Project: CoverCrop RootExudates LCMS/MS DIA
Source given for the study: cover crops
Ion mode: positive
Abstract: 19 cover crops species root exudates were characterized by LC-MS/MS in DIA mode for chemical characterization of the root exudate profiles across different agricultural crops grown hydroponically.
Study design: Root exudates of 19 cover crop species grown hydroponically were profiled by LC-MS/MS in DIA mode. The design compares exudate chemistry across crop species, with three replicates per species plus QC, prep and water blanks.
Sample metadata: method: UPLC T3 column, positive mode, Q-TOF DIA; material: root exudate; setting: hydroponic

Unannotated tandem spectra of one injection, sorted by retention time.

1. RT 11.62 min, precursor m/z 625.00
m/z	134.097	201.047	279.094	282.222	313.167	443.330	466.535	481.329	495.329	503.311	545.273	564.607	566.623	623.377
abundance	30.4	33.9	34.2	86.6	24.4	40.2	45.6	23.3	46.2	28.7	100.0	32.3	40.0	33.6

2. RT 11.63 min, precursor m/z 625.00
m/z	134.097	201.047	279.094	282.222	313.168	443.331	466.535	495.330	503.312	540.535	545.273	546.277	564.609	566.624
abundance	21.3	38.0	41.8	64.2	20.1	41.3	30.0	30.5	24.7	21.0	100.0	22.3	27.2	35.5

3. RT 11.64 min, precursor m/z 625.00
m/z	201.046	228.232	279.094	282.222	443.333	457.348	466.535	495.331	509.345	540.536	545.273	546.277	564.608	566.623
abundance	35.1	27.1	32.3	44.9	37.7	24.5	22.6	22.1	21.4	24.6	100.0	21.9	24.1	39.7

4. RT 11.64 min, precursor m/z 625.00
m/z	100.076	201.047	228.233	279.094	282.222	443.334	457.349	509.345	525.350	540.536	545.273	564.609	566.624	620.411
abundance	32.3	64.8	53.6	63.4	33.5	55.5	38.7	40.8	29.7	35.7	100.0	31.8	70.7	36.4

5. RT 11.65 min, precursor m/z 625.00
m/z	98.962	100.076	201.047	228.232	279.094	443.334	457.348	509.345	525.348	545.274	564.608	566.624	598.396	620.411
abundance	43.9	45.3	100.0	73.3	97.7	80.5	59.6	72.2	47.4	83.6	45.8	88.6	46.4	62.9

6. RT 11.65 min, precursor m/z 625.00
m/z	100.076	201.047	228.232	279.094	301.076	443.334	457.348	509.345	525.350	545.275	564.608	566.623	598.397	620.410
abundance	41.5	86.1	45.1	100.0	38.1	58.1	53.5	75.9	40.1	39.7	76.4	68.2	56.2	62.0

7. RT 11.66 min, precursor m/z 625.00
m/z	100.076	201.047	279.094	290.192	443.334	457.347	509.346	525.349	564.607	565.612	566.622	598.397	620.411	620.912
abundance	38.6	79.7	88.8	39.4	49.6	44.4	69.2	37.7	100.0	40.5	62.5	47.6	59.6	37.7

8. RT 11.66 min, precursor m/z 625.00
m/z	100.076	201.047	279.094	290.191	443.334	457.347	509.345	564.608	565.612	566.622	598.396	598.899	620.410	620.911
abundance	27.0	49.3	52.4	27.1	34.7	31.1	48.7	100.0	37.6	44.3	39.2	23.1	44.3	26.8

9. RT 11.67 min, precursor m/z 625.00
m/z	100.076	201.047	279.094	290.190	443.335	457.349	509.346	564.608	565.611	566.622	598.397	598.900	620.410	620.913
abundance	20.8	51.5	50.1	24.3	28.7	23.8	31.9	100.0	40.9	45.3	36.4	27.9	39.4	23.8

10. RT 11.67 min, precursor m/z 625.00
m/z	100.076	201.047	279.094	290.191	413.325	443.333	457.348	564.608	565.612	566.623	598.397	598.898	620.410	620.909
abundance	20.2	43.5	45.8	22.8	19.4	26.0	20.4	100.0	38.3	46.8	38.4	22.0	33.3	20.7

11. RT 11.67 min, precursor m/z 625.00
m/z	100.076	201.046	279.093	290.191	443.333	457.349	525.349	564.608	565.612	566.622	598.395	598.899	620.411	620.909
abundance	24.0	47.7	47.9	22.5	25.9	22.7	17.2	100.0	37.9	41.4	42.1	25.0	35.5	19.6

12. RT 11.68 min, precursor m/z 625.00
m/z	98.962	100.076	201.046	279.094	290.190	443.334	457.350	564.608	565.612	566.622	598.397	598.898	620.410	620.910
abundance	22.2	25.7	50.7	56.0	23.5	33.4	27.6	100.0	38.5	42.9	52.6	27.8	42.1	24.0

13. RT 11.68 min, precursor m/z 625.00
m/z	98.962	100.076	201.048	279.095	290.191	443.334	457.351	564.608	565.611	566.623	598.397	598.899	620.411	623.377
abundance	23.4	28.8	59.4	58.1	26.5	31.8	25.8	100.0	35.0	35.2	52.1	36.1	42.5	22.4

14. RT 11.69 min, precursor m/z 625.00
m/z	100.076	201.047	279.094	290.191	443.333	457.350	509.346	564.609	565.610	566.621	598.397	598.900	620.412	623.380
abundance	34.7	67.9	76.7	27.2	37.1	36.5	48.2	100.0	32.0	38.5	66.4	39.0	39.6	29.7

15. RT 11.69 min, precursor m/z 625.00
m/z	100.076	201.046	279.094	290.191	443.333	457.350	509.345	564.608	565.611	566.622	576.384	598.397	598.898	620.411
abundance	41.3	81.2	80.3	34.1	45.5	34.2	100.0	98.8	39.6	53.9	34.4	75.4	44.1	50.3

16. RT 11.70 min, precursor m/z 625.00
m/z	100.076	201.047	279.094	425.300	443.334	509.345	510.347	564.609	565.612	566.622	576.384	598.397	598.898	620.411
abundance	24.0	45.8	48.7	28.2	23.8	100.0	27.7	55.9	20.9	41.2	28.2	44.0	26.5	25.5

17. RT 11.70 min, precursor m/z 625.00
m/z	100.076	201.047	279.094	298.311	425.300	443.333	509.345	510.348	564.609	566.623	576.383	598.398	598.899	620.411
abundance	15.7	32.4	34.7	17.1	27.1	17.5	100.0	26.4	35.1	31.8	20.1	29.8	18.0	15.4

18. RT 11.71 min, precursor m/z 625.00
m/z	100.076	201.047	279.094	298.311	387.249	425.301	443.333	509.345	510.349	531.327	564.608	566.622	576.384	598.395
abundance	14.9	32.6	33.0	14.8	13.6	32.9	13.7	100.0	27.2	16.5	28.9	27.6	19.9	22.6

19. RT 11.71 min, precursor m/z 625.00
m/z	100.076	201.047	279.094	387.249	425.302	443.334	509.346	510.349	531.329	564.608	566.623	576.384	598.398	598.899
abundance	15.5	36.0	36.6	17.3	38.2	15.8	100.0	29.8	16.1	32.3	23.8	23.1	25.6	15.0

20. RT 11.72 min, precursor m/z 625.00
m/z	100.076	201.047	279.094	387.250	425.303	427.212	457.351	509.346	510.347	554.371	564.609	566.623	576.384	598.398
abundance	18.6	40.8	40.2	22.0	51.0	20.9	20.1	100.0	28.4	20.9	38.4	21.8	34.7	28.8

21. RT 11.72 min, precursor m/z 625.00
m/z	100.076	201.047	279.095	387.249	425.301	427.211	457.349	509.345	554.370	564.609	566.623	576.385	576.884	598.397
abundance	30.6	65.6	67.8	30.4	59.8	29.8	29.1	100.0	38.5	56.8	30.3	64.6	36.5	44.0

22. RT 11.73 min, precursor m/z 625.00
m/z	100.076	201.047	279.095	320.295	425.302	427.215	457.349	509.346	554.372	564.609	566.624	576.385	576.887	598.397
abundance	45.0	90.7	100.0	39.8	53.5	46.0	40.0	65.6	61.4	66.7	38.4	86.7	50.7	46.0

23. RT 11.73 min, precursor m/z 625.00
m/z	100.076	201.047	279.094	320.296	427.212	439.379	457.348	554.371	554.871	564.609	566.623	576.386	576.886	598.396
abundance	43.5	98.9	93.8	45.9	54.2	62.7	44.1	70.3	44.9	68.8	46.3	100.0	56.9	49.9

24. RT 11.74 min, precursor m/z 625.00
m/z	100.076	201.047	279.094	320.295	427.212	439.379	443.334	457.350	554.371	554.873	564.608	566.624	576.385	576.885
abundance	51.3	94.3	98.9	37.6	57.3	65.5	39.5	45.3	100.0	51.8	76.4	70.7	97.6	62.1

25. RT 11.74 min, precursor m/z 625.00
m/z	100.076	201.047	279.094	427.210	439.379	443.335	457.350	554.371	554.873	564.608	566.623	576.385	576.886	598.397
abundance	40.6	84.8	93.8	52.2	55.7	40.7	38.6	100.0	55.9	70.9	77.9	93.6	58.0	34.2

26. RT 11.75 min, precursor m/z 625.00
m/z	100.076	201.047	279.095	427.212	439.379	443.335	457.350	487.359	554.370	554.873	564.609	566.623	576.384	576.887
abundance	42.9	73.3	73.6	47.2	42.5	33.5	32.5	32.0	100.0	62.3	64.7	69.8	88.9	48.3

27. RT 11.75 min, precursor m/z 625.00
m/z	100.076	201.047	279.094	284.295	427.211	439.379	443.333	457.348	554.371	554.873	564.608	566.623	576.384	576.886
abundance	29.3	61.4	61.6	61.1	44.1	26.9	30.0	24.2	100.0	60.9	41.6	51.2	74.4	42.8

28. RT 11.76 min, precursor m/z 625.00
m/z	100.076	201.047	279.094	284.295	427.211	441.318	443.332	554.371	554.873	555.374	564.608	566.625	576.385	576.885
abundance	20.5	42.3	45.9	100.0	27.1	18.0	18.2	77.2	44.6	18.4	22.9	27.4	47.2	28.5

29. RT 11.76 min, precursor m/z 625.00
m/z	100.075	201.047	279.094	284.295	285.299	427.211	485.346	554.371	554.872	555.374	564.608	566.622	576.384	576.885
abundance	10.1	21.0	24.9	100.0	19.0	15.0	11.0	46.8	26.8	10.3	10.9	9.0	21.5	12.5

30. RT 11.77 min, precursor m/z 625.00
m/z	201.046	250.177	279.094	284.295	285.299	427.212	485.346	554.371	554.873	555.373	564.609	565.276	576.385	576.886
abundance	10.1	5.3	10.9	100.0	19.2	7.8	7.6	25.1	15.9	5.5	6.6	7.9	12.4	7.8

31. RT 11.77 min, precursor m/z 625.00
m/z	201.047	250.178	279.095	284.296	285.299	427.210	485.346	554.371	554.873	555.374	564.609	565.276	576.385	576.886
abundance	7.1	4.3	9.0	100.0	19.2	5.0	6.2	21.4	12.6	4.7	5.6	9.1	7.7	4.5

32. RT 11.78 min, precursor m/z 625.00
m/z	102.092	201.047	279.094	284.296	285.299	427.212	485.346	554.371	554.873	555.374	564.609	565.275	576.384	576.886
abundance	3.1	6.4	7.4	100.0	19.8	4.3	4.7	19.8	11.9	4.1	5.3	9.9	6.5	3.7

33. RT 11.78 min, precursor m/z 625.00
m/z	100.076	201.047	279.095	284.295	285.299	427.210	485.346	554.371	554.872	555.374	564.608	565.275	566.623	576.385
abundance	3.2	5.7	6.3	100.0	20.1	4.5	3.8	22.2	12.6	4.2	4.8	11.5	3.9	5.9

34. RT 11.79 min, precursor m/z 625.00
m/z	201.047	279.094	284.295	285.299	427.210	529.373	554.371	554.873	555.374	564.609	565.275	566.624	576.385	576.886
abundance	7.6	7.4	100.0	19.5	5.4	3.7	28.5	16.7	5.9	4.7	14.0	6.8	6.3	3.7

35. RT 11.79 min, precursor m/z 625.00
m/z	100.076	201.047	279.094	284.296	285.299	427.211	529.373	554.372	554.872	555.374	564.609	565.276	566.625	576.385
abundance	5.0	10.7	11.1	100.0	18.8	7.3	4.8	45.5	25.1	9.2	5.2	16.4	10.2	8.5

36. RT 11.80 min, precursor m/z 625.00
m/z	100.076	201.047	279.094	284.296	285.299	427.211	523.361	538.593	554.371	554.873	555.375	565.275	566.624	576.385
abundance	8.2	15.9	17.2	100.0	18.4	12.6	13.0	8.1	86.1	50.6	17.7	23.5	16.4	13.2

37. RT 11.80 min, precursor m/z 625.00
m/z	100.076	201.047	228.233	279.095	284.296	285.299	427.211	523.362	554.371	554.873	555.372	565.276	566.624	576.384
abundance	9.4	19.9	8.7	19.9	56.7	10.3	15.3	23.7	100.0	61.4	19.9	18.6	16.0	13.5

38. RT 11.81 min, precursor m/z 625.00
m/z	201.047	228.233	279.094	284.295	310.311	427.211	523.361	554.371	554.873	555.374	564.609	565.276	566.623	576.384
abundance	18.2	19.5	20.3	23.9	11.0	12.7	30.2	100.0	57.5	20.0	11.5	12.3	11.1	10.0

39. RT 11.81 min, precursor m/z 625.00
m/z	201.047	228.233	279.094	283.264	284.295	310.311	427.211	443.334	523.362	554.371	554.873	555.372	564.608	576.385
abundance	16.7	40.2	17.8	8.6	9.2	22.4	11.6	8.6	31.2	100.0	58.1	20.2	12.9	9.1

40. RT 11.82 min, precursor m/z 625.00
m/z	100.076	201.047	228.233	229.237	279.094	283.265	310.311	427.211	523.361	524.364	554.372	554.873	555.374	564.609
abundance	7.9	18.6	63.3	9.7	18.9	9.3	35.5	11.4	26.8	7.9	100.0	57.5	21.0	15.3

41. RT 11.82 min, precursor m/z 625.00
m/z	100.076	201.046	228.233	229.236	279.094	283.264	310.311	311.314	427.211	523.361	554.371	554.873	555.375	564.608
abundance	7.8	14.6	85.0	13.5	16.4	9.5	44.0	10.7	11.0	18.1	100.0	56.0	20.1	13.7

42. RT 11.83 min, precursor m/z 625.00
m/z	201.046	228.233	229.236	279.094	283.263	310.311	311.314	455.334	523.361	554.371	554.872	555.372	564.608	587.413
abundance	16.4	96.6	13.8	17.4	11.7	54.8	11.5	13.5	12.3	100.0	62.2	21.0	11.0	11.4

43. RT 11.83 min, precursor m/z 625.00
m/z	201.047	228.233	229.236	279.094	283.264	310.311	411.308	455.334	499.361	543.386	554.371	554.873	555.372	587.414
abundance	16.8	85.1	13.2	15.8	11.9	48.4	11.5	17.3	9.4	9.1	100.0	57.2	20.5	12.8

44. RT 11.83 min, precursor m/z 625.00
m/z	201.047	228.233	279.094	290.191	310.311	411.309	455.335	499.361	543.388	554.371	554.873	555.373	566.624	587.414
abundance	16.0	64.0	17.8	11.7	36.3	12.3	20.8	14.6	13.3	100.0	59.9	22.3	11.6	13.9

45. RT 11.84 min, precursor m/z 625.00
m/z	201.047	228.233	279.094	283.264	290.191	310.311	455.335	499.362	543.387	554.371	554.873	555.373	566.624	587.413
abundance	16.2	40.9	16.9	11.2	12.3	22.6	20.4	18.2	15.9	100.0	58.6	21.8	16.6	11.7

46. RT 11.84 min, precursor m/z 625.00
m/z	201.047	228.232	279.095	283.264	290.190	310.311	455.334	499.361	543.386	554.371	554.872	555.374	566.624	587.414
abundance	16.0	21.0	18.5	10.3	14.4	12.2	19.4	18.2	15.8	100.0	59.3	22.2	18.2	9.9

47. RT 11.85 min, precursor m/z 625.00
m/z	100.076	201.047	228.233	279.094	290.191	455.335	499.361	523.361	543.387	554.371	554.873	555.374	564.608	566.623
abundance	9.4	17.0	9.9	16.4	15.0	15.4	16.6	13.7	11.9	100.0	58.6	21.9	9.4	17.9

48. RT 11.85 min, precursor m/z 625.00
m/z	100.076	201.047	279.094	290.191	455.334	457.347	499.359	523.361	543.386	554.371	554.873	555.374	564.608	566.623
abundance	7.8	18.4	17.7	14.9	8.3	7.2	11.0	20.5	7.9	100.0	58.5	22.0	13.6	16.9

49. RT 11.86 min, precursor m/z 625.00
m/z	201.047	279.094	290.191	358.348	457.339	471.365	523.360	524.363	554.371	554.872	555.373	559.130	564.608	566.623
abundance	18.2	19.5	12.9	8.4	9.3	10.0	30.7	8.3	100.0	56.4	21.2	11.8	16.8	12.7

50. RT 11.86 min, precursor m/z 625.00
m/z	201.047	279.094	290.191	457.341	471.366	523.361	524.364	554.371	554.872	555.373	559.132	560.133	564.609	566.622
abundance	19.9	19.8	12.8	11.6	12.9	37.5	9.8	100.0	58.0	20.7	29.3	15.9	18.1	9.8

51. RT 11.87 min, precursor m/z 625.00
m/z	201.047	279.094	290.191	457.342	471.366	523.362	524.363	554.371	554.873	555.374	559.132	560.133	561.131	564.609
abundance	19.0	19.5	11.9	10.2	12.9	40.6	10.2	100.0	60.5	23.0	68.8	32.3	22.9	15.0

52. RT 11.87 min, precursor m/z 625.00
m/z	201.047	267.000	279.095	355.070	471.366	523.361	554.371	554.873	555.375	559.132	560.133	561.130	562.131	564.608
abundance	16.2	9.9	17.1	9.6	13.5	27.8	81.4	46.7	15.7	100.0	50.1	35.0	10.5	9.5

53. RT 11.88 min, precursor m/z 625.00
m/z	201.047	267.000	279.094	281.052	355.070	494.566	523.361	554.371	554.873	555.376	559.132	560.133	561.131	562.131
abundance	10.3	9.8	11.2	8.9	8.7	7.8	11.8	46.1	28.8	9.9	100.0	48.6	34.0	12.0

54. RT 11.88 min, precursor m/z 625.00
m/z	201.047	267.000	279.095	281.052	283.264	355.071	494.566	554.371	554.873	555.376	559.132	560.133	561.131	562.132
abundance	7.5	10.2	8.1	10.0	7.4	9.3	16.9	33.6	18.9	6.7	100.0	48.0	35.5	12.5

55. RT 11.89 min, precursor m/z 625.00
m/z	201.047	267.000	279.095	281.052	283.264	355.071	494.567	495.570	554.372	554.873	559.132	560.133	561.131	562.131
abundance	6.8	10.0	7.4	9.3	6.7	9.7	29.6	9.6	26.4	14.8	100.0	47.5	35.1	12.5

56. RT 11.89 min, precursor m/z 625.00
m/z	201.047	267.000	279.094	281.052	355.071	494.567	495.570	523.362	554.371	554.873	559.132	560.133	561.131	562.131
abundance	6.7	11.3	6.5	10.3	10.7	40.9	14.6	9.2	23.5	13.4	100.0	49.4	35.8	11.8

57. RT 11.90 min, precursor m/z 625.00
m/z	267.000	279.094	281.051	298.311	355.070	494.566	495.570	523.361	554.370	554.873	559.132	560.132	561.130	562.131
abundance	10.4	6.8	9.9	8.5	9.8	48.9	17.2	16.2	22.1	13.1	100.0	48.9	35.2	12.0

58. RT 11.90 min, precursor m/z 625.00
m/z	267.000	281.052	298.311	355.071	494.567	495.570	523.361	554.371	554.873	559.132	560.133	561.131	562.131	566.624
abundance	10.4	10.1	11.0	10.2	55.6	19.4	29.8	23.7	13.9	100.0	48.2	34.6	12.7	9.1

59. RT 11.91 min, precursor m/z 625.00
m/z	279.095	298.312	494.567	495.571	523.362	524.365	554.371	554.873	559.133	560.133	561.131	562.131	564.610	566.624
abundance	10.8	13.9	58.3	21.3	53.7	15.6	27.8	15.6	100.0	46.1	34.4	11.6	11.9	13.4

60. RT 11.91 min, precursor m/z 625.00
m/z	201.047	279.094	494.566	495.570	523.361	524.365	545.343	554.371	554.874	559.132	560.133	561.131	564.609	566.623
abundance	14.9	15.4	65.6	23.7	88.4	26.0	15.2	34.9	20.6	100.0	48.8	35.2	15.2	18.3

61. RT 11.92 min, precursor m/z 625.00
m/z	279.094	494.566	495.570	523.361	524.364	545.343	554.370	554.872	559.131	560.132	561.130	564.608	566.624	594.445
abundance	16.7	55.5	18.3	100.0	26.0	15.3	38.5	22.3	75.8	37.3	26.1	15.3	17.1	16.7

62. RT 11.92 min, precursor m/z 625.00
m/z	201.047	279.094	494.567	495.571	523.362	524.366	545.344	554.372	554.874	559.133	560.133	561.130	566.625	594.447
abundance	21.0	20.0	53.2	17.6	100.0	26.8	16.7	41.4	23.3	56.0	27.3	17.9	16.7	31.2

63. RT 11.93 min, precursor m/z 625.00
m/z	201.047	279.094	494.567	495.571	517.335	523.361	524.365	554.371	554.873	559.132	560.135	566.623	594.446	595.449
abundance	35.2	34.9	60.3	21.2	24.3	100.0	30.1	64.6	38.0	45.6	22.3	22.4	69.5	20.8

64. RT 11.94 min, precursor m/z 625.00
m/z	95.086	100.076	201.047	279.094	292.117	310.311	494.567	501.376	517.335	523.362	554.371	554.872	594.446	595.449
abundance	17.1	18.2	31.4	34.5	17.0	21.5	30.9	16.4	22.3	27.6	49.4	28.7	100.0	31.5

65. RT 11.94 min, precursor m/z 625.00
m/z	95.086	97.102	100.076	135.117	201.047	279.094	310.312	494.566	501.373	517.337	554.371	554.873	594.446	595.450
abundance	19.4	19.6	20.3	19.9	37.4	37.1	32.3	27.2	19.6	21.8	46.9	26.0	100.0	34.6

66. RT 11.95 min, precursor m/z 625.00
m/z	95.086	97.102	100.076	135.117	201.047	275.274	279.094	310.311	494.566	554.370	554.873	594.446	595.448	603.444
abundance	28.3	26.7	25.4	23.9	43.8	24.3	42.9	44.9	22.6	40.3	24.4	100.0	32.4	34.0

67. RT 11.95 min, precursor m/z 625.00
m/z	95.086	97.101	121.102	135.117	201.047	279.094	293.285	310.311	427.340	554.371	559.419	594.445	595.449	603.444
abundance	37.1	33.4	33.2	40.9	55.3	56.6	32.9	65.6	35.4	51.4	35.1	100.0	34.0	70.7

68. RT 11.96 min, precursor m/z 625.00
m/z	95.086	97.102	100.077	135.117	201.047	275.274	279.095	310.312	427.340	515.392	554.371	559.420	594.446	603.444
abundance	31.8	31.5	35.4	35.1	51.7	32.9	54.0	59.6	41.0	30.6	39.7	57.3	69.0	100.0

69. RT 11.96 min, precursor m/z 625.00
m/z	95.086	100.076	201.047	279.094	310.311	383.314	427.340	471.366	515.392	554.370	559.418	594.446	603.445	604.448
abundance	22.5	23.6	38.3	43.8	30.4	35.6	49.6	39.5	47.8	28.7	70.2	33.8	100.0	32.9

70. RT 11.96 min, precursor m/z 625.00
m/z	100.076	201.047	279.094	310.311	383.314	427.339	471.366	515.392	554.371	559.418	560.423	564.610	603.445	604.449
abundance	20.7	40.3	42.5	19.7	50.0	69.4	62.5	71.9	22.5	90.8	27.4	29.6	100.0	33.4

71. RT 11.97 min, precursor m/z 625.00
m/z	201.047	279.094	383.314	427.340	471.366	472.370	515.392	516.395	554.370	559.418	560.423	564.609	603.445	604.449
abundance	39.4	37.0	59.8	88.6	91.5	21.4	92.0	25.4	19.7	100.0	31.1	33.7	89.4	27.3

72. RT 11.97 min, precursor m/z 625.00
m/z	201.047	279.094	316.083	383.314	427.340	428.344	471.366	472.370	515.392	516.396	559.419	560.422	564.608	603.445
abundance	27.9	26.7	23.6	53.5	97.7	22.2	99.7	26.0	100.0	28.1	88.9	26.0	26.0	58.6

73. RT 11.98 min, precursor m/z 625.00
m/z	201.047	279.094	316.083	372.145	383.313	427.340	428.343	471.366	472.369	515.392	516.396	559.418	564.607	603.445
abundance	20.4	22.6	36.0	33.0	42.2	89.9	19.2	100.0	24.8	86.5	22.5	64.2	19.1	33.6

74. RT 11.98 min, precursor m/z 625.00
m/z	201.047	260.020	279.094	316.083	372.145	383.313	427.340	428.343	471.366	472.369	515.392	516.396	559.418	566.623
abundance	23.5	19.5	22.0	51.9	49.5	34.0	87.0	20.5	100.0	24.9	77.8	22.1	45.7	19.7

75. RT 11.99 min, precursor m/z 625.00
m/z	201.047	260.020	279.095	316.083	372.146	383.313	427.340	428.343	471.366	472.370	515.392	516.396	559.418	566.623
abundance	20.8	27.9	22.5	78.5	76.7	26.7	88.1	19.8	100.0	26.2	70.7	19.9	34.2	25.8

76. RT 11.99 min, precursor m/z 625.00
m/z	201.046	260.020	279.094	316.082	372.145	373.147	383.313	427.339	428.343	471.366	472.369	515.392	559.419	566.623
abundance	21.8	33.8	22.3	100.0	93.0	20.2	19.8	79.8	17.5	90.2	22.8	56.5	24.7	28.5

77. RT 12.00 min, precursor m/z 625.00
m/z	149.096	201.047	260.020	279.094	284.296	316.083	317.086	372.146	373.149	427.340	471.366	472.369	515.392	566.624
abundance	15.9	23.4	33.6	26.3	38.2	100.0	17.6	94.7	22.1	59.9	69.4	17.0	40.2	29.8

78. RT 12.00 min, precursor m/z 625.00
m/z	201.047	228.233	260.020	279.094	284.295	285.298	316.083	372.145	373.149	427.339	471.365	515.391	566.623	605.404
abundance	23.8	14.3	26.4	24.1	100.0	19.2	78.0	74.7	17.1	37.7	43.9	22.8	22.8	15.0

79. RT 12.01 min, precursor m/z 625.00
m/z	57.071	100.076	201.047	228.233	260.021	279.094	284.296	285.299	316.083	372.146	427.341	471.367	566.625	605.407
abundance	5.9	9.1	8.9	6.0	6.4	10.0	100.0	20.1	19.5	21.1	9.2	9.7	7.1	6.2

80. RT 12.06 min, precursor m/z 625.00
m/z	100.076	201.047	279.094	284.295	285.299	367.190	443.335	566.623	573.354	583.392	583.894	584.396	605.405	605.906
abundance	5.7	13.9	13.4	100.0	18.2	4.8	4.6	5.6	5.2	22.3	13.7	5.3	12.8	8.1

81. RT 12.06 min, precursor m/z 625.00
m/z	100.076	201.047	279.094	284.295	285.298	304.206	367.189	566.624	573.353	583.392	583.894	584.397	605.404	605.905
abundance	14.1	27.7	30.3	100.0	19.7	10.9	12.0	25.5	13.6	64.2	42.8	16.5	31.1	18.7

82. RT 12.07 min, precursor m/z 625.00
m/z	100.076	201.047	279.094	284.295	367.191	558.679	559.013	566.623	573.354	583.391	583.893	584.395	605.405	605.906
abundance	19.0	40.6	39.2	55.8	17.4	17.2	15.8	45.8	17.0	100.0	61.3	23.0	42.6	24.0

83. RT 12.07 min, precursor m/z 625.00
m/z	100.076	201.047	279.094	284.296	558.678	559.014	564.608	566.624	567.628	583.392	583.894	584.395	605.407	605.906
abundance	15.2	38.6	42.3	21.2	16.0	16.6	19.0	47.7	16.9	100.0	60.8	23.1	35.9	19.6

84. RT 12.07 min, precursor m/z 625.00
m/z	100.076	201.047	279.094	448.212	544.003	558.679	564.608	566.623	567.628	583.392	583.894	584.395	605.405	605.907
abundance	14.1	31.6	32.5	14.0	14.8	15.8	20.7	40.6	15.3	100.0	63.8	21.7	27.7	17.2

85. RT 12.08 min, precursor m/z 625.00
m/z	100.076	201.047	279.094	367.190	448.212	544.005	558.680	564.608	566.623	583.392	583.894	584.395	605.405	605.907
abundance	12.4	28.2	29.2	13.2	12.4	17.2	12.5	19.8	33.0	100.0	64.1	22.7	24.1	14.3

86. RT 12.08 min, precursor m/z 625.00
m/z	201.047	279.094	367.190	448.211	529.329	544.004	544.337	564.607	566.623	583.392	583.893	584.395	605.406	605.906
abundance	26.8	27.5	12.1	12.6	12.3	15.2	13.4	16.3	25.0	100.0	63.9	24.1	20.2	12.1

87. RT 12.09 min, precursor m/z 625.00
m/z	100.076	201.047	279.094	448.211	509.345	529.329	544.005	544.338	564.608	566.624	583.392	583.894	584.395	605.406
abundance	11.0	24.2	22.5	13.4	10.8	13.2	12.4	10.8	11.5	17.4	100.0	60.7	22.0	18.0

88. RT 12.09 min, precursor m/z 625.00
m/z	201.047	279.094	298.311	448.211	509.346	529.330	529.664	540.462	564.608	566.622	583.392	583.894	584.395	605.406
abundance	19.6	20.9	18.4	13.5	10.1	14.0	9.2	12.8	9.6	12.2	100.0	59.8	22.5	14.0

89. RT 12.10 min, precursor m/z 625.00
m/z	100.076	201.047	279.094	298.311	448.211	509.346	514.654	529.327	540.462	566.623	583.392	583.894	584.394	605.404
abundance	8.6	18.8	18.9	27.2	14.3	9.9	9.5	12.0	14.0	9.7	100.0	61.2	22.4	11.7

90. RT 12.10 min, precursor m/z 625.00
m/z	100.076	201.047	279.094	298.311	367.190	448.211	514.653	529.328	540.463	583.392	583.894	584.396	591.374	605.406
abundance	9.4	20.0	21.8	33.2	9.1	14.2	10.9	9.3	12.8	100.0	59.2	21.8	7.8	9.0

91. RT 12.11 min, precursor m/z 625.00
m/z	100.076	133.087	201.047	279.094	298.312	367.190	448.211	514.654	514.988	540.463	583.392	583.894	584.395	605.407
abundance	8.7	8.9	20.6	19.6	32.8	8.5	16.0	11.5	8.3	10.3	100.0	65.7	23.2	9.4
